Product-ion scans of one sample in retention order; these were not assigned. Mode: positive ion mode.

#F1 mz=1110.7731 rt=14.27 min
m/z 974.8171 (I=5)
m/z 839.8437 (I=8)
m/z 838.8403 (I=46)
m/z 702.8624 (I=24)
m/z 566.8883 (I=27)
m/z 431.9189 (I=6)
m/z 430.9131 (I=100)
m/z 294.9366 (I=6)
m/z 158.9629 (I=10)

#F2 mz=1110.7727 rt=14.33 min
m/z 974.8077 (I=6)
m/z 840.8270 (I=3)
m/z 839.8445 (I=6)
m/z 838.8407 (I=50)
m/z 702.8569 (I=20)
m/z 566.8868 (I=31)
m/z 431.9183 (I=4)
m/z 430.9133 (I=100)
m/z 294.9362 (I=4)
m/z 158.9648 (I=5)

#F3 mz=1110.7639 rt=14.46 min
m/z 974.8165 (I=4)
m/z 839.8373 (I=8)
m/z 838.8357 (I=46)
m/z 702.8589 (I=29)
m/z 567.9023 (I=3)
m/z 566.8839 (I=29)
m/z 430.9124 (I=100)
m/z 294.9430 (I=5)
m/z 158.9616 (I=8)

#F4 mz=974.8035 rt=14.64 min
m/z 838.8167 (I=5)
m/z 702.8553 (I=8)
m/z 566.8791 (I=4)
m/z 432.9089 (I=11)
m/z 431.9104 (I=21)
m/z 430.9131 (I=100)
m/z 158.9632 (I=7)

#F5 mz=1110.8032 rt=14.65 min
m/z 974.8079 (I=5)
m/z 839.8471 (I=6)
m/z 838.8387 (I=41)
m/z 702.8644 (I=26)
m/z 567.8960 (I=3)
m/z 566.8879 (I=37)
m/z 431.9227 (I=4)
m/z 430.9143 (I=100)
m/z 294.9345 (I=6)
m/z 158.9643 (I=16)

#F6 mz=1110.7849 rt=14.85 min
m/z 974.8107 (I=6)
m/z 839.8361 (I=5)
m/z 838.8358 (I=46)
m/z 703.8693 (I=4)
m/z 702.8604 (I=21)
m/z 566.8904 (I=28)
m/z 431.9182 (I=7)
m/z 430.9118 (I=100)
m/z 158.9609 (I=9)

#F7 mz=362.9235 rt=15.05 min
m/z 347.0014 (I=8)
m/z 346.0068 (I=15)
m/z 327.7155 (I=8)
m/z 318.9117 (I=9)
m/z 303.3584 (I=13)
m/z 302.0067 (I=14)
m/z 158.9676 (I=100)
m/z 114.9296 (I=14)
m/z 107.0455 (I=11)
m/z 90.9830 (I=19)

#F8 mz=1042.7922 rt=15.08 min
m/z 834.2687 (I=34)
m/z 832.8091 (I=38)
m/z 771.8522 (I=38)
m/z 642.4522 (I=43)
m/z 634.8424 (I=50)
m/z 498.8879 (I=100)
m/z 405.0009 (I=42)
m/z 362.9136 (I=82)
m/z 346.0153 (I=42)
m/z 310.0842 (I=40)

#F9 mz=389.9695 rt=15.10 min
m/z 389.9740 (I=28)
m/z 346.9832 (I=19)
m/z 345.9813 (I=100)
m/z 343.9819 (I=7)
m/z 301.9940 (I=21)
m/z 291.9740 (I=19)
m/z 278.9991 (I=9)
m/z 273.9605 (I=17)
m/z 131.9981 (I=7)
m/z 121.0255 (I=7)

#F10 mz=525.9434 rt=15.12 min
m/z 524.3821 (I=5)
m/z 481.9551 (I=5)
m/z 407.9845 (I=5)
m/z 390.9655 (I=12)
m/z 389.9716 (I=100)
m/z 346.9973 (I=5)
m/z 345.9846 (I=41)
m/z 278.9947 (I=6)
m/z 131.9994 (I=9)
m/z 104.1044 (I=4)

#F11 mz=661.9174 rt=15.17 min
m/z 527.9552 (I=11)
m/z 526.9562 (I=24)
m/z 525.9452 (I=100)
m/z 523.9481 (I=13)
m/z 481.9523 (I=11)
m/z 389.9690 (I=54)
m/z 345.9787 (I=16)
m/z 301.9910 (I=11)
m/z 291.9671 (I=10)
m/z 279.0020 (I=12)

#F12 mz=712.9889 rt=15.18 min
m/z 712.9968 (I=19)
m/z 668.9983 (I=100)
m/z 627.8797 (I=27)
m/z 625.0101 (I=53)
m/z 607.9909 (I=14)
m/z 575.5169 (I=26)
m/z 389.9797 (I=40)
m/z 354.9277 (I=19)
m/z 278.9931 (I=18)
m/z 264.9876 (I=18)

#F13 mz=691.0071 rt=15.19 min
m/z 647.0276 (I=100)
m/z 621.6760 (I=16)
m/z 604.0422 (I=20)
m/z 603.0381 (I=42)
m/z 571.0122 (I=17)
m/z 552.9313 (I=17)
m/z 440.0899 (I=16)
m/z 346.0063 (I=27)
m/z 332.9817 (I=15)
m/z 139.0826 (I=19)

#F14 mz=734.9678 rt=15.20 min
m/z 734.9765 (I=100)
m/z 732.9810 (I=11)
m/z 708.9084 (I=10)
m/z 691.9984 (I=28)
m/z 690.9849 (I=94)
m/z 690.0134 (I=11)
m/z 647.9982 (I=25)
m/z 646.9890 (I=69)
m/z 616.9911 (I=13)
m/z 390.9797 (I=18)

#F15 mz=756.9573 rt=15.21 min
m/z 756.9547 (I=100)
m/z 714.0203 (I=14)
m/z 712.9583 (I=33)
m/z 669.9814 (I=18)
m/z 668.9856 (I=43)
m/z 666.9820 (I=14)
m/z 502.8885 (I=10)
m/z 412.9561 (I=59)
m/z 389.9881 (I=9)
m/z 102.0495 (I=9)

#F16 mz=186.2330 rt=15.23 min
m/z 143.0688 (I=18)
m/z 130.1638 (I=58)
m/z 120.9714 (I=22)
m/z 119.9777 (I=36)
m/z 117.9762 (I=65)
m/z 116.9665 (I=100)

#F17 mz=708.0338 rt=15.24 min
m/z 692.0030 (I=17)
m/z 691.0048 (I=47)
m/z 667.0079 (I=10)
m/z 648.0271 (I=38)
m/z 647.0214 (I=100)
m/z 645.0239 (I=13)
m/z 603.0355 (I=11)
m/z 585.0183 (I=9)
m/z 346.0042 (I=14)
m/z 302.0221 (I=9)

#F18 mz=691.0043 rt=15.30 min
m/z 648.0274 (I=29)
m/z 647.0204 (I=100)
m/z 605.0236 (I=19)
m/z 603.0228 (I=69)
m/z 573.0187 (I=12)
m/z 547.9770 (I=13)
m/z 389.9644 (I=12)
m/z 346.0049 (I=39)
m/z 304.9482 (I=12)
m/z 113.1023 (I=19)

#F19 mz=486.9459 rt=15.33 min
m/z 393.9837 (I=36)
m/z 378.0006 (I=23)
m/z 375.9681 (I=29)
m/z 373.9612 (I=30)
m/z 357.9534 (I=25)
m/z 351.9606 (I=22)
m/z 334.9626 (I=24)
m/z 333.9518 (I=100)
m/z 315.9341 (I=23)
m/z 303.9442 (I=23)

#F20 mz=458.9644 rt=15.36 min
m/z 432.7064 (I=42)
m/z 413.9446 (I=33)
m/z 390.9330 (I=59)
m/z 389.9413 (I=36)
m/z 361.9863 (I=33)
m/z 355.9270 (I=56)
m/z 350.3829 (I=47)
m/z 344.0196 (I=100)
m/z 340.3952 (I=38)
m/z 184.9269 (I=37)

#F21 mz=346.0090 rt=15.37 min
m/z 346.0078 (I=16)
m/z 303.0232 (I=18)
m/z 302.0195 (I=100)
m/z 258.0301 (I=37)
m/z 145.9945 (I=7)
m/z 113.1067 (I=8)
m/z 112.1020 (I=51)
m/z 111.0979 (I=14)
m/z 99.0871 (I=8)
m/z 97.0719 (I=17)

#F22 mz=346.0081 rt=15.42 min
m/z 346.0044 (I=12)
m/z 303.0214 (I=9)
m/z 302.0174 (I=100)
m/z 258.0320 (I=22)
m/z 112.0969 (I=59)
m/z 111.0893 (I=17)
m/z 99.0928 (I=5)
m/z 98.0834 (I=6)
m/z 97.0726 (I=32)
m/z 95.0536 (I=8)

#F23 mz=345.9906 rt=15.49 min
m/z 303.0231 (I=18)
m/z 302.0201 (I=100)
m/z 259.0286 (I=6)
m/z 258.0286 (I=26)
m/z 127.9881 (I=5)
m/z 112.0975 (I=52)
m/z 111.0897 (I=25)
m/z 99.0916 (I=5)
m/z 98.0731 (I=10)
m/z 97.0700 (I=24)

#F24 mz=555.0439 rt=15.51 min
m/z 487.9338 (I=30)
m/z 443.9475 (I=19)
m/z 397.0526 (I=23)
m/z 396.0395 (I=55)
m/z 368.0501 (I=40)
m/z 324.0626 (I=100)
m/z 296.0699 (I=17)
m/z 293.0352 (I=19)
m/z 277.0252 (I=49)
m/z 125.0012 (I=75)

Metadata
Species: Homo sapiens
Mass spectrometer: micrOTOF-Q II
Dataset: Study on the metabolomics and lipidomics approach of cells infected by SARS-CoV-2 virus
Tags: mass spectrometry, metabolomics, lipidomics, SARS-CoV-2
